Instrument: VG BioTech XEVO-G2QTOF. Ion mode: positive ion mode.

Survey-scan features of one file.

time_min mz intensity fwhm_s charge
1.12 309.092 5.0e2 1 -
1.13 158.963 3.8e2 2 -
1.13 286.915 4.1e2 2 -
1.13 381.077 3.9e2 1 -
1.14 309.098 4.8e2 1 -
1.14 263.959 4.2e2 1 -
1.14 202.952 7.1e2 1 -
1.14 393.990 6.1e2 1 -
1.15 393.978 8.5e2 1 -
1.15 381.085 4.8e2 1 -
1.15 205.945 4.1e2 1 -
1.15 174.077 3.7e2 2 -
1.15 202.946 3.6e2 1 -
1.15 335.982 9.5e2 2 -
1.15 177.036 7.2e2 1 -
1.15 179.047 6.1e2 1 -
1.15 202.956 5.6e2 1 -
1.16 158.961 4.9e2 1 -
1.16 380.972 4.5e2 3 -
1.16 177.039 7.7e2 3 -
1.16 95.012 4.2e2 2 -
1.16 189.040 3.6e2 3 -
1.16 141.959 6.5e2 6 -
1.16 205.955 4.4e2 2 -
1.16 263.959 8.6e2 1 -
1.16 335.948 8.3e2 1 -
1.17 202.953 6.6e2 2 -
1.17 141.018 6.5e2 3 -
1.17 128.949 4.0e2 1 -
1.17 179.050 5.7e2 1 -
1.17 131.035 4.9e2 0 -
1.18 158.964 4.2e2 1 -
1.18 131.032 4.2e2 0 -
1.18 130.966 3.4e2 2 -
1.18 72.081 5.3e2 1 -
1.18 407.031 3.6e2 2 -
1.19 172.099 3.8e2 1 -
1.19 130.021 5.7e2 3 -
1.19 202.950 5.7e2 2 -
1.19 172.095 4.2e2 1 -
1.19 141.015 3.9e2 1 -
1.19 263.945 4.1e2 1 -
1.20 409.024 3.6e2 1 -
1.20 140.003 3.4e2 2 -
1.20 201.957 8.0e2 3 -
1.20 174.076 6.8e2 3 -
1.20 335.974 4.3e2 1 -
1.21 147.024 7.8e2 1 -
1.21 179.048 4.2e2 2 -
1.21 130.051 3.5e2 1 -
1.21 158.959 3.7e2 0 -
1.21 407.041 4.9e2 1 -
1.21 391.981 3.4e2 1 -
1.22 287.980 3.6e2 2 -
1.22 394.982 3.9e2 1 -
1.22 291.953 3.4e2 1 -
1.22 158.016 3.4e2 2 -
1.22 201.954 6.9e2 1 -
1.22 141.957 5.5e2 2 -
1.22 335.981 3.7e2 1 -
1.22 287.975 3.7e2 3 -
1.23 215.017 4.7e2 3 -
1.23 130.022 7.6e2 4 -
1.23 140.005 6.3e2 1 -
1.23 407.031 5.7e2 3 -
1.23 124.039 5.5e2 4 -
1.23 68.997 4.0e2 2 -
1.24 394.988 6.9e2 3 -
1.24 309.096 3.5e2 1 -
1.24 291.949 4.2e2 2 -
1.24 439.984 3.6e2 1 -
1.24 202.956 4.1e2 1 -
1.25 394.997 4.4e2 1 -
1.25 394.984 5.6e2 1 -
1.25 140.006 5.4e2 4 -
1.25 202.952 4.9e2 2 -
1.26 148.061 3.5e2 2 -
1.26 179.050 3.7e2 1 -
1.26 381.083 3.5e2 3 -
1.27 291.954 4.9e2 2 -
1.28 309.097 3.5e2 1 -
1.28 133.142 4.1e2 2 -
1.28 407.035 5.0e2 3 -
1.29 202.954 5.1e2 2 -
1.29 160.061 6.2e2 1 -
1.29 201.954 5.7e2 1 -
1.29 291.949 5.1e2 1 -
1.29 309.103 3.4e2 1 -
1.29 128.107 9.4e2 2 1
1.29 307.095 7.1e2 1 -
1.29 160.099 3.9e2 2 -
1.29 335.076 3.5e2 1 -
1.30 335.942 9.0e2 2 -
1.30 287.982 3.8e2 1 -
1.30 335.934 4.1e2 1 -
1.31 201.956 7.9e2 7 -
1.31 150.056 4.1e2 2 -
1.31 394.987 5.2e2 1 -
1.31 263.951 4.7e2 1 -
1.31 291.952 4.5e2 2 -
